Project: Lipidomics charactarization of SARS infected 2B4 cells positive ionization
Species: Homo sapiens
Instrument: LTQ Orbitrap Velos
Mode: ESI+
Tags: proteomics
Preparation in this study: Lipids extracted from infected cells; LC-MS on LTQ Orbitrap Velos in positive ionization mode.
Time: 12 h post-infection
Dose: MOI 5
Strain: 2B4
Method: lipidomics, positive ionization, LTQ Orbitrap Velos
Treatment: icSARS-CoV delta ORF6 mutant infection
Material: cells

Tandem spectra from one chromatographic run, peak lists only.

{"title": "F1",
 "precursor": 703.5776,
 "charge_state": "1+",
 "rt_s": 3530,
 "mass_to_charge": [184.0430,339.3301,340.2755,364.2468,365.2714,497.3265,498.3393,685.6082],
 "RelativeIntensity": [100,5,6,21,21,13,2,22]}

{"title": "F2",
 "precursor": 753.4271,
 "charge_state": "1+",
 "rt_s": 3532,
 "mass_to_charge": [339.9675,361.3299,362.2431,364.2685,365.2516,379.3599,390.3502,392.2659,393.2686,612.6564,697.5692,709.5167,735.6277,736.4072],
 "RelativeIntensity": [19,47,12,7,4,100,4,49,39,7,4,4,23,31]}

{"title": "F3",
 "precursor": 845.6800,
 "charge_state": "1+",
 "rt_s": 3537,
 "mass_to_charge": [184.0338,185.0062,186.0233,507.3528,660.6732,683.7364,704.8141,785.6439,786.6816,826.8627,827.7513],
 "RelativeIntensity": [100,15,3,3,11,2,2,3,6,5,10]}

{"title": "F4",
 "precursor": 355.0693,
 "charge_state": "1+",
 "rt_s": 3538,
 "mass_to_charge": [91.0573,96.9010,141.1582,184.9908,285.0093,343.2334,346.8741,355.0683],
 "RelativeIntensity": [10,7,6,5,100,5,6,72]}

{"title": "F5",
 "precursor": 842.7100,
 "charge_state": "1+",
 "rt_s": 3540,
 "mass_to_charge": [184.0192,184.9544,505.1959,657.6448,701.6789,702.3368,718.6696,781.7017,782.6686,783.6531,823.8263,824.7717,825.6152,842.7040],
 "RelativeIntensity": [100,6,6,14,82,3,2,3,24,13,5,22,3,3]}

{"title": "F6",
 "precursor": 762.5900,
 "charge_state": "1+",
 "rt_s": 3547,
 "mass_to_charge": [184.0057,184.9827,185.9906,577.5376,621.6920],
 "RelativeIntensity": [100,20,7,22,2]}

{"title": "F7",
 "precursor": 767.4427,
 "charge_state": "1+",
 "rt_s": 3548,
 "mass_to_charge": [184.0153,339.9892,375.3790,393.4010,526.4182,625.5405,626.5638,627.6458,642.6505,707.5420,708.5528,711.6418,749.7925,750.4641],
 "RelativeIntensity": [36,14,36,100,3,5,33,3,4,13,10,4,9,27]}

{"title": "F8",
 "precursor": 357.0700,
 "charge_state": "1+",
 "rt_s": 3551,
 "mass_to_charge": [135.0718,207.0716,267.0020,267.9753,268.9815,270.0639,271.0374,285.0837,286.1377,287.0029,339.2428,340.2798,341.0031],
 "RelativeIntensity": [5,3,26,22,100,2,4,3,3,17,8,3,10]}

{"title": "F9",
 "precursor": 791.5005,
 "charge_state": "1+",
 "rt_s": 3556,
 "mass_to_charge": [184.0292,321.9782,417.4409,418.4469,435.4315,436.4716,521.5466,605.6532,606.6158,607.5780,651.5743,733.6750,774.5073,775.5502],
 "RelativeIntensity": [62,13,12,39,25,77,9,9,14,86,100,8,7,20]}

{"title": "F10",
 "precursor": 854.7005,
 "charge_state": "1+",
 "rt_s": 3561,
 "mass_to_charge": [184.0047,184.9093,655.6559,712.7943,713.6560,714.5338,794.6205,795.6069,796.6185],
 "RelativeIntensity": [55,3,5,4,100,4,6,5,4]}

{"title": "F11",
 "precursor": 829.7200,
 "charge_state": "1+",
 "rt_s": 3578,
 "mass_to_charge": [184.0331,185.0606,573.4690,601.5247,630.5772,687.6961,688.6862,811.7816,829.7076],
 "RelativeIntensity": [100,3,2,2,3,2,34,17,19]}

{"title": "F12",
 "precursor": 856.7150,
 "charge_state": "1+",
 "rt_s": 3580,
 "mass_to_charge": [184.0171,184.9827,573.5906,597.6013,601.5316,714.7233,715.7118,769.5350,770.5367,791.6497,796.6434,797.7047,798.6358,838.7582],
 "RelativeIntensity": [100,7,4,3,4,4,33,8,3,3,17,24,4,19]}

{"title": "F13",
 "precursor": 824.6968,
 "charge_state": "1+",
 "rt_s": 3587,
 "mass_to_charge": [184.0064,525.4227,549.4946,550.3986,551.4454,553.4630,579.4716,644.6395,683.6206,765.6069,807.6195],
 "RelativeIntensity": [4,9,100,2,30,22,14,4,5,7,18]}

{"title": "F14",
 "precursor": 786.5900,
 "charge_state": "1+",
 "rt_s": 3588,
 "mass_to_charge": [183.9979,294.2755,339.2519,364.2333,367.2932,390.2530,392.2745,395.3183,420.2883,423.3441,448.3334,474.3591,645.6263,768.6418],
 "RelativeIntensity": [44,2,5,6,3,3,100,35,13,4,33,7,3,20]}

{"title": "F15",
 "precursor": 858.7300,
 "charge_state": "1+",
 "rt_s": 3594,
 "mass_to_charge": [184.0026,184.9870,282.9941,577.5842,673.6387,696.7119,717.7020,771.5894,799.5952,815.6389,816.6356,840.7302,841.6907,858.7217],
 "RelativeIntensity": [100,17,9,6,9,11,16,7,9,18,6,17,4,7]}

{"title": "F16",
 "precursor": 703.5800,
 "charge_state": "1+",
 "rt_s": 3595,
 "mass_to_charge": [184.0227,339.2322,340.2654,364.2361,365.2407,685.5931],
 "RelativeIntensity": [100,5,6,19,20,22]}

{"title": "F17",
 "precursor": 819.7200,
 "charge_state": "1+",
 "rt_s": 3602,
 "mass_to_charge": [184.0025,184.9977,186.0026,463.2295,673.7214,695.6809,800.7497,801.7340],
 "RelativeIntensity": [100,23,6,2,3,3,7,10]}

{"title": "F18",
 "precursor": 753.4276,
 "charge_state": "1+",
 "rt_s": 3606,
 "mass_to_charge": [339.9634,361.2746,362.2361,364.2556,365.2511,379.4107,390.2701,392.2778,393.2699,612.6432,709.5323,710.6111,735.5646,736.4011],
 "RelativeIntensity": [13,52,26,12,9,71,8,100,92,15,8,7,42,22]}

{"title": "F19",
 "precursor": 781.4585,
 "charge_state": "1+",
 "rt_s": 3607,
 "mass_to_charge": [340.0090,389.4196,392.2986,407.4310,656.6844,657.6912,764.3436],
 "RelativeIntensity": [14,42,2,100,6,4,27]}

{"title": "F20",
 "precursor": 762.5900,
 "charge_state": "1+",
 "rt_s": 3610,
 "mass_to_charge": [184.0012,185.0016,186.0189,577.5440,621.6071,762.5808],
 "RelativeIntensity": [100,21,7,18,3,4]}

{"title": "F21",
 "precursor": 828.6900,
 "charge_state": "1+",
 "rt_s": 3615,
 "mass_to_charge": [184.0144,588.5590,628.6133,629.5941,643.6667,666.7068,687.6631,769.6072,810.6286,811.5277],
 "RelativeIntensity": [100,3,4,27,3,25,97,5,7,2]}

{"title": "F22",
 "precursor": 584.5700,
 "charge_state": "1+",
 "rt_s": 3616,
 "mass_to_charge": [165.9814,202.8579,238.1280,244.1700,290.3433,298.3099,299.3134,300.3167,311.2939,312.2974,313.3008,360.2149,455.0165,467.9865],
 "RelativeIntensity": [5,5,5,6,5,55,100,51,36,87,52,5,5,5]}

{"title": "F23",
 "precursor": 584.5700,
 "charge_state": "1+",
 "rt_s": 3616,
 "mass_to_charge": [244.1451,272.3012,273.3206,283.2621,298.2622,299.2624,300.2716,311.2758,312.2720,313.2518,314.1978,524.4879,566.5536,567.5098],
 "RelativeIntensity": [8,4,6,3,60,97,49,65,100,48,5,5,27,33]}

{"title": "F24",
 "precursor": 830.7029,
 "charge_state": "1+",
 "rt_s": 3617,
 "mass_to_charge": [184.0202,184.9880,669.7097,690.6836,705.5305,812.7894,813.7451,830.7070],
 "RelativeIntensity": [100,12,2,24,3,3,4,6]}

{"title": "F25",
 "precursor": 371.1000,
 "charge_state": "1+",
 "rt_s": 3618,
 "mass_to_charge": [91.0574,149.0444,199.7755,268.9781,279.2657,281.0502,285.0093,299.0602,303.0555,355.0693],
 "RelativeIntensity": [17,4,2,10,3,3,100,4,3,43]}

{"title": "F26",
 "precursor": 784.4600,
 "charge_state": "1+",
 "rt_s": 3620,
 "mass_to_charge": [184.0064,341.9731,389.3824,390.3970,392.4388,407.4247,408.4349,409.4426,410.4384,600.6403,724.5306,725.5298,766.7876,767.4836],
 "RelativeIntensity": [50,12,11,43,15,29,100,27,32,7,43,27,10,36]}

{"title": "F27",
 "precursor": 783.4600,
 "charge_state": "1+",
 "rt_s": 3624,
 "mass_to_charge": [184.0550,340.0334,340.9944,342.0108,389.4168,390.4143,391.4414,407.4232,408.4394,409.4340,723.5040,724.5379,765.7982,766.4744],
 "RelativeIntensity": [12,16,9,13,41,23,34,100,57,87,26,21,12,55]}

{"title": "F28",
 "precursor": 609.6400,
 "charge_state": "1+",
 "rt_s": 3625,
 "mass_to_charge": [268.2881,269.2551,286.2722,287.2958,340.3623,341.3674,590.7242,591.6575],
 "RelativeIntensity": [32,16,8,4,5,4,40,100]}

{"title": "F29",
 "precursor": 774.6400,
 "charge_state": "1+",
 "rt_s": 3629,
 "mass_to_charge": [184.0221,185.0236,385.2581,390.2483,589.5472,633.6213,731.5165,756.4615,774.6502],
 "RelativeIntensity": [100,3,2,7,2,14,10,2,6]}

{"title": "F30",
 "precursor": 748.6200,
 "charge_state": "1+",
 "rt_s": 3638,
 "mass_to_charge": [184.0063,184.9775,186.0377,364.2417,385.2687,390.2628,563.5820,605.6836,606.6048,607.5938,705.4449,730.5451,731.6281],
 "RelativeIntensity": [100,9,3,51,22,4,5,3,3,27,4,10,2]}

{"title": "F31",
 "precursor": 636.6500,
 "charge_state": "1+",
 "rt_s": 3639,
 "mass_to_charge": [266.2389,267.2291,268.2538,284.2396,285.2535,368.4039,369.3719,370.3967,616.7300,617.6866,618.6796,619.7391],
 "RelativeIntensity": [21,25,6,4,5,3,5,2,3,57,100,3]}

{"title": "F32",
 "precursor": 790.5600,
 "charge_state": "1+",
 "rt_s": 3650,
 "mass_to_charge": [183.9787,184.9920,605.5308,606.1690,649.5651,731.5103],
 "RelativeIntensity": [31,5,100,4,10,2]}

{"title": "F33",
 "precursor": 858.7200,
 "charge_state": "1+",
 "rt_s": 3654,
 "mass_to_charge": [184.0030,184.9779,185.9880,593.5728,673.6242,696.7229,717.7111,771.5949,799.6099],
 "RelativeIntensity": [100,16,3,2,4,22,5,3,2]}

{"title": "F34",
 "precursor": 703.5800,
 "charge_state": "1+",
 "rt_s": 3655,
 "mass_to_charge": [184.0213,339.2615,340.2993,364.2497,365.2605,685.6024],
 "RelativeIntensity": [100,3,5,16,14,19]}

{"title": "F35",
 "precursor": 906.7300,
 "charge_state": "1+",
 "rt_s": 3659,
 "mass_to_charge": [183.9832,282.9865,287.0392,594.5962,607.6594,765.7488,770.6520,821.5544,838.8284,846.9949,847.7008,888.7751,889.7914,906.7177],
 "RelativeIntensity": [100,12,8,11,9,87,12,13,8,14,17,14,10,88]}

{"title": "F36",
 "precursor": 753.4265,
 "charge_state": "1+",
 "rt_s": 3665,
 "mass_to_charge": [339.9590,361.3062,362.2624,364.2708,365.2423,379.3590,390.3889,392.2817,393.2808,612.5649,697.6146,734.7722,735.6020,736.4301],
 "RelativeIntensity": [10,41,26,12,9,55,8,100,85,14,10,6,36,19]}

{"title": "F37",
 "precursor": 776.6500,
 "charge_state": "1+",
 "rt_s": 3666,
 "mass_to_charge": [183.9985,184.9503,185.9887,385.2451,387.2548,390.2596,392.2836,577.5493,591.5519,635.6664,652.5959,733.6115,758.5903,759.6158],
 "RelativeIntensity": [100,8,2,24,7,13,64,18,43,12,4,5,12,2]}

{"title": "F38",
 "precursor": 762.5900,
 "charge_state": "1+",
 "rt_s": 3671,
 "mass_to_charge": [184.0172,185.0236,186.0103,577.5421,621.6628,762.5862],
 "RelativeIntensity": [100,21,7,22,15,5]}

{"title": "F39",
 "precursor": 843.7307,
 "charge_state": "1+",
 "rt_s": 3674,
 "mass_to_charge": [184.0014,184.8286,459.2443,505.2209,658.6221,681.7164,702.6837,719.6857,720.6897,783.6656,825.7100,826.5866],
 "RelativeIntensity": [100,4,6,12,3,5,3,5,2,2,34,3]}

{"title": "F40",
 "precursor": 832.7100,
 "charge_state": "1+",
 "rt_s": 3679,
 "mass_to_charge": [184.0213,185.0044,186.0028,689.7138,690.7531,691.7023,692.3829,773.5517,814.7994],
 "RelativeIntensity": [99,16,3,8,14,100,5,6,4]}

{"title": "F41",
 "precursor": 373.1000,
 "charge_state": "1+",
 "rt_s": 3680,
 "mass_to_charge": [91.0575,167.8182,167.8265,194.0852,268.9950,270.9766,285.0083,286.0091,287.0063,301.0559,302.7170,316.3192,357.0667,367.4199],
 "RelativeIntensity": [19,3,3,3,6,5,25,11,100,5,3,4,28,3]}

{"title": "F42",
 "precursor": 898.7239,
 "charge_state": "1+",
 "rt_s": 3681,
 "mass_to_charge": [183.9967,599.6364,601.5901,616.6502,625.5508,638.6428,713.7484,811.6302,818.5213,835.5712,839.7709,863.5801,880.6824,881.7283],
 "RelativeIntensity": [100,7,6,8,5,6,6,4,4,4,7,8,15,29]}

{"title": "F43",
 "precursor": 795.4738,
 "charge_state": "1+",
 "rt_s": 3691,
 "mass_to_charge": [184.0132,184.9886,339.9709,403.3933,421.4005,457.2897,459.3416,648.7018,654.6092,670.6992,735.5310,736.5551,777.7288,778.4807],
 "RelativeIntensity": [72,7,14,40,100,7,6,6,27,11,21,15,9,20]}

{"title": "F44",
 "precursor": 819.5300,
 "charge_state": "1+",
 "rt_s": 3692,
 "mass_to_charge": [184.0163,185.0166,322.0609,445.4730,463.4423,634.6393,673.7141,678.6851,695.7449,759.6167,760.6747,800.7427,801.6987,802.5295],
 "RelativeIntensity": [67,14,12,46,100,13,6,11,10,7,7,8,8,12]}

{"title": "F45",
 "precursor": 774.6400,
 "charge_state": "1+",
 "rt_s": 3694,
 "mass_to_charge": [184.0279,185.0251,385.2809,390.2610,589.5715,633.5985,731.5365,756.6083],
 "RelativeIntensity": [100,3,3,8,3,15,11,4]}

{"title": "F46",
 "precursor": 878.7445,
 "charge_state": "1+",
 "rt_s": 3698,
 "mass_to_charge": [579.4965,580.1948,603.5910,819.7015,861.6536,878.7547],
 "RelativeIntensity": [67,2,100,7,15,2]}

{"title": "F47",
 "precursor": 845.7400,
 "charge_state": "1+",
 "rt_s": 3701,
 "mass_to_charge": [183.9965,184.9787,185.9881,505.2406,507.3755,585.5859,660.6244,683.7487,690.7652,704.6400,786.6113,826.7959,827.7599,828.7273],
 "RelativeIntensity": [100,25,8,4,7,4,15,6,4,29,3,9,32,4]}

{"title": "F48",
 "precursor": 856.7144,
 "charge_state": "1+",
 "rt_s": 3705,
 "mass_to_charge": [184.0570,281.1274,575.4457,578.6555,579.6237,580.5504,581.5579,582.5118,599.5432,601.4812,715.6993,796.7870,838.7659,839.7702],
 "RelativeIntensity": [100,13,19,3,6,8,8,3,12,23,23,3,4,3]}

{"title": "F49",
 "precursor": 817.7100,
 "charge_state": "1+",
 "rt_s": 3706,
 "mass_to_charge": [184.0097,185.0224,632.5610,676.6165,758.6092,799.7247],
 "RelativeIntensity": [100,5,7,5,2,13]}

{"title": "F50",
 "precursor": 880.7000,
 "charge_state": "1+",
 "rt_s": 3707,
 "mass_to_charge": [184.0198,579.4652,580.4915,581.4855,603.5915,604.5849,605.5780,606.7052,739.6902,793.4990,821.8115,863.6343],
 "RelativeIntensity": [28,18,53,53,19,58,100,2,11,3,5,29]}

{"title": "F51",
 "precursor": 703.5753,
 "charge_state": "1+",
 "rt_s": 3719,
 "mass_to_charge": [183.9931,339.2515,340.2432,364.2519,365.2587,685.5949],
 "RelativeIntensity": [100,3,4,14,13,20]}

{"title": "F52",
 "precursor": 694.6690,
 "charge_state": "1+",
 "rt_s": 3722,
 "mass_to_charge": [184.0729,185.0764,186.0775,241.0330,279.2499,309.2787,311.2956,356.6882,361.9272,406.7885,513.2184,577.5721,583.3854,676.6907],
 "RelativeIntensity": [100,24,8,6,5,25,18,5,5,5,5,5,5,8]}

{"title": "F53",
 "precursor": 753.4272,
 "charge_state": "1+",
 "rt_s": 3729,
 "mass_to_charge": [339.9686,361.2793,362.2342,364.2289,365.2327,379.3673,390.3827,392.2785,393.2610,612.5810,697.5897,709.6362,735.5248,736.4195],
 "RelativeIntensity": [13,40,27,14,10,55,9,100,84,18,28,8,43,21]}

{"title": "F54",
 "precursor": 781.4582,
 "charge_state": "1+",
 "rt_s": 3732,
 "mass_to_charge": [183.9989,340.0004,389.3819,392.2760,393.2883,407.4091,420.3338,640.6189,656.6988,657.7092,721.4955,722.5195,763.7560,764.5067],
 "RelativeIntensity": [11,12,42,15,12,100,10,18,14,11,24,22,18,23]}

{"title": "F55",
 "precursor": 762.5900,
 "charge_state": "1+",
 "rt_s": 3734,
 "mass_to_charge": [184.0000,184.9915,185.9968,378.1270,495.4408,577.5376,621.6566],
 "RelativeIntensity": [100,23,9,2,3,50,26]}

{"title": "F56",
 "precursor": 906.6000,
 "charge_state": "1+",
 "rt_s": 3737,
 "mass_to_charge": [184.0284,579.5791,605.6683,607.5794,630.6813,631.6236,646.5407,648.6582,765.8956,770.6663,821.5505,847.7410,888.7906,889.8515],
 "RelativeIntensity": [100,7,6,11,8,7,16,7,11,7,7,19,16,16]}

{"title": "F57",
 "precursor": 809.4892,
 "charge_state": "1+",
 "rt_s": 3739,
 "mass_to_charge": [184.0087,184.9938,339.9534,417.4280,435.4362,537.5771,625.5522,628.6232,684.7096,749.5221,750.5455,753.6260,791.8016,792.4762],
 "RelativeIntensity": [26,2,11,45,100,4,4,3,3,25,15,3,7,16]}

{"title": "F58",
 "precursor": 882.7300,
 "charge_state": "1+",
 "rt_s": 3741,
 "mass_to_charge": [184.0027,283.0620,599.5429,601.5562,622.5368,623.5312,625.6323,741.7635,795.5381,823.7280,847.7169,864.6180,865.6652,882.7410],
 "RelativeIntensity": [100,13,21,13,40,21,14,48,22,27,18,15,19,42]}

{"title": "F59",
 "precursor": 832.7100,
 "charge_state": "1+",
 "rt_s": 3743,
 "mass_to_charge": [184.0011,185.0154,186.1138,561.5822,575.6147,689.7234,690.7037,691.6821,706.5472,745.4983,773.5366,814.7623,815.7188,832.7143],
 "RelativeIntensity": [100,18,5,5,4,5,8,67,6,5,15,6,3,12]}

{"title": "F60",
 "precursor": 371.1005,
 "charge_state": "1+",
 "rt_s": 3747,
 "mass_to_charge": [91.0573,266.9981,268.9785,281.0508,285.0091,299.0610,339.0412,355.0696],
 "RelativeIntensity": [17,5,8,4,100,6,2,24]}
